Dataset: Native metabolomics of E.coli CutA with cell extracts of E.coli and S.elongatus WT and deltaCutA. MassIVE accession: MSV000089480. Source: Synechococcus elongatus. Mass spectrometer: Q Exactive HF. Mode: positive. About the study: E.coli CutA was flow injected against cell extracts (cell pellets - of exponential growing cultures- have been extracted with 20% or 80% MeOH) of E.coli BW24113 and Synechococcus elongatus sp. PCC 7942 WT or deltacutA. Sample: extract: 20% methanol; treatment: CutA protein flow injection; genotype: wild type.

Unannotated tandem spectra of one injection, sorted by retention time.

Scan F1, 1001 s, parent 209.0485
strong (>30%): 209.0487 125.0828
medium (5-30%): 187.2329

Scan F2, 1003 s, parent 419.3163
strong (>30%): 149.0235 85.1019 71.0863 57.0707
medium (5-30%): 236.8009 222.9225 169.0337 163.0279 89.9409 86.8956

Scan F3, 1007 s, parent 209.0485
strong (>30%): 209.0488 125.0829
medium (5-30%): 197.1170 161.2105

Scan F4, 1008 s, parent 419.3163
strong (>30%): 149.0238 85.1019 71.0863 57.0707
medium (5-30%): 303.3321 203.8153 201.7815 140.9673 106.9652

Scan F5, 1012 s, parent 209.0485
strong (>30%): 209.0479 151.8697 125.0827

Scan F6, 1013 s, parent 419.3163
strong (>30%): 149.0236 85.1019 71.0863 57.0706
medium (5-30%): 303.3406
weak (<5%): 408.9206 126.0485 109.0247

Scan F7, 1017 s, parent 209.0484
strong (>30%): 209.0481 203.9385 125.0828 70.9611 52.9374

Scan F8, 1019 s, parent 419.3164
strong (>30%): 149.0237 85.1018 71.0863 57.0707
medium (5-30%): 374.2548 317.2031 95.9831

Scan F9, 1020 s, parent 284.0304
strong (>30%): 269.9730 91.0576
medium (5-30%): 270.0034 268.9745 83.9663 73.0475 65.0150 64.9638

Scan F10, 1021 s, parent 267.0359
strong (>30%): 229.0014 221.9171 91.0580 73.0474
medium (5-30%): 267.0334 186.8930 83.8979 59.9519 51.9459

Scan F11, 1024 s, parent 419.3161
strong (>30%): 149.0234 85.1019 71.0863 57.0706
medium (5-30%): 303.3379 234.9324

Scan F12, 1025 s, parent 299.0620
strong (>30%): 299.0626 285.0289 268.9984 220.2415
medium (5-30%): 283.0329 91.0579

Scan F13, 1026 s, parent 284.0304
strong (>30%): 269.9788
medium (5-30%): 93.0552 91.0584 73.0475

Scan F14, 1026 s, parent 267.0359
strong (>30%): 91.0579 73.0476
medium (5-30%): 267.0324 252.9837 244.8141 229.0015 227.0221 220.9054 220.8803 168.1188

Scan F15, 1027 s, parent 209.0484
strong (>30%): 209.0488 125.0824
medium (5-30%): 91.0577

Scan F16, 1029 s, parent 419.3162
strong (>30%): 149.0236 85.1021 71.0863 57.0707
medium (5-30%): 303.3412 215.1431
weak (<5%): 208.1807 105.0207

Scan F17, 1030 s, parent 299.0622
strong (>30%): 299.0620 285.0285 268.9975
medium (5-30%): 283.0528 220.2571 220.2312 91.0578 91.0278 74.9287 73.0477

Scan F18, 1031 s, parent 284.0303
strong (>30%): 270.0006 269.9785
medium (5-30%): 268.0000 91.0579 74.0469 73.0477

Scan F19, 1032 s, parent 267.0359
strong (>30%): 229.0028 91.0580 73.0475
medium (5-30%): 267.0350 265.0189 252.9831 227.0224 220.9005 220.8756 114.0737

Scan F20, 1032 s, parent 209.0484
strong (>30%): 209.0477 125.0819
medium (5-30%): 93.0486

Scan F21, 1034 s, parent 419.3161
strong (>30%): 149.0237 85.1019 71.0863 57.0706
medium (5-30%): 222.9381
weak (<5%): 154.9885 114.0296 90.9086 69.0430

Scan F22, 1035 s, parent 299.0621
strong (>30%): 299.0614 285.0286 268.9964 220.2461
medium (5-30%): 287.0306 178.9140 112.0935 91.0580 81.9881 73.0473

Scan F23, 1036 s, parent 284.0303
strong (>30%): 269.9727
medium (5-30%): 270.0033 157.9109 133.8676 91.0575 89.9265 73.0475 57.0158

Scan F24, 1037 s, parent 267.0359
strong (>30%): 91.0581 73.0475
medium (5-30%): 267.0355 252.9843 247.0136 229.0011 227.0220 221.9665 221.9413 211.0276

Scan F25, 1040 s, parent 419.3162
strong (>30%): 149.0235 85.1019 71.0862 57.0706
medium (5-30%): 222.9326 145.1109 102.8752 86.8882
weak (<5%): 128.9902 107.9825

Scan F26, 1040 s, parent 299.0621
strong (>30%): 299.0612 285.0285 268.9962
medium (5-30%): 283.0518 220.2341 191.7898 101.1189 91.0581 73.0476 52.9497

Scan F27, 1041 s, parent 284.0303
strong (>30%): 270.0013 269.9784 91.0577
medium (5-30%): 267.9978 222.2726 99.1067 93.0551 92.0573 73.0476

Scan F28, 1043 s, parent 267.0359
strong (>30%): 229.0018 91.0580 73.0476
medium (5-30%): 267.0334 252.9843 247.0124 145.0814

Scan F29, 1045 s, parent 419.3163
strong (>30%): 149.0235 85.1018 71.0863 57.0707
weak (<5%): 391.3348 194.0486 176.1656

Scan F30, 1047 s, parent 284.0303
strong (>30%): 270.0011 269.9781 91.0581
medium (5-30%): 224.7730 93.0545 73.0475

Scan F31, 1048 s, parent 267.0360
strong (>30%): 91.0580 73.0475
medium (5-30%): 267.0356 265.0201 252.9839 251.0033 229.0025 227.0221 211.0294 192.9824

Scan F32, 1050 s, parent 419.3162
strong (>30%): 149.0236 85.1018 71.0863 57.0706
weak (<5%): 167.9332 154.0112 78.0235

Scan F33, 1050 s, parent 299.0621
strong (>30%): 299.0618 285.0286 220.2393
medium (5-30%): 268.9947 91.0577

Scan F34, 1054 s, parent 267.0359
strong (>30%): 229.0020 91.0579 73.0475
medium (5-30%): 267.0335 265.0222 252.9839 251.9796 227.0220 224.7865 180.9305

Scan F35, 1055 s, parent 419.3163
strong (>30%): 149.0237 85.1018 71.0863 57.0706
medium (5-30%): 340.4174 303.3289 102.9542
weak (<5%): 134.0136

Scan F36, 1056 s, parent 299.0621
strong (>30%): 299.0609 285.0289 268.9959
medium (5-30%): 283.0495 267.0178 220.2618 220.2367 93.0549 91.0576 73.0473

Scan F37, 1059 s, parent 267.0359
strong (>30%): 91.0580 73.0477
medium (5-30%): 267.0330 265.0194 252.9836 247.0120 229.0013 227.0220 185.0383 98.1307

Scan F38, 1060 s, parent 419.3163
strong (>30%): 149.0236 85.1019 71.0863 57.0707
medium (5-30%): 224.8490
weak (<5%): 98.8594 50.9192

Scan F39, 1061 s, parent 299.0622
strong (>30%): 299.0615 285.0278 268.9961
medium (5-30%): 223.7524 222.9392 96.8670 91.0579 56.0432

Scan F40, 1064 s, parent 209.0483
strong (>30%): 209.0487 125.0826
medium (5-30%): 167.0927 91.0573

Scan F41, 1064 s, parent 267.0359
strong (>30%): 91.0580 73.0474
medium (5-30%): 267.0326 265.0219 252.9837 229.0021 227.0227 220.8901 69.0831

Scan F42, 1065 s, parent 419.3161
strong (>30%): 149.0236 85.1019 71.0863 57.0706
medium (5-30%): 359.7782 324.3786 197.0136 110.8923
weak (<5%): 81.1028 74.0298

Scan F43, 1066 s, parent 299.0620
strong (>30%): 285.0279 220.2453 91.0580
medium (5-30%): 299.0625 268.9980 262.2483 220.2270 144.1574 73.0474 50.0121

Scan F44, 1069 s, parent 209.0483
strong (>30%): 209.0488 125.0826
medium (5-30%): 167.0926 81.8974

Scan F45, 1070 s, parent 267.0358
strong (>30%): 229.0021 91.0580 73.0476
medium (5-30%): 267.0335 265.0200 252.9843 227.0230 225.0426 220.8993 220.8739

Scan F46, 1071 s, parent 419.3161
strong (>30%): 149.0236 85.1019 71.0863 57.0707
weak (<5%): 131.8781

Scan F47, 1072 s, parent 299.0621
strong (>30%): 299.0614 285.0284 268.9960 220.2343
medium (5-30%): 154.1513 100.0800 91.0576 73.0474

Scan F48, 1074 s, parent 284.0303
strong (>30%): 270.0008 269.9777
medium (5-30%): 273.0008 93.0542 91.0578 75.0445 73.0475 68.9131 50.0466

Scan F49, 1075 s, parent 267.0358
strong (>30%): 91.0580 73.0475
medium (5-30%): 267.0322 252.9841 229.0020 227.0229 220.8963

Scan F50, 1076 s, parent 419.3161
strong (>30%): 149.0235 85.1019 71.0862 57.0706
medium (5-30%): 284.3340 219.1765
weak (<5%): 163.8843 70.8964 61.0624 58.0701

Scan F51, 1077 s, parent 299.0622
strong (>30%): 299.0623 285.0291 268.9981
medium (5-30%): 232.0545 220.2546 220.2298 91.0579 81.0785 73.0475

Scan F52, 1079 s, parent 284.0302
strong (>30%): 270.0017 269.9782
medium (5-30%): 267.9990 122.9641 110.8995 93.0546 91.0579 75.0436 73.0476

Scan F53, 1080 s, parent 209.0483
strong (>30%): 209.0478 125.0825
medium (5-30%): 207.0342 180.0813 167.0926 91.0584

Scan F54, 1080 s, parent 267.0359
strong (>30%): 91.0580 73.0476
medium (5-30%): 267.0323 265.0223 252.9839 247.0137 229.0018 227.0228 220.8825 210.7958
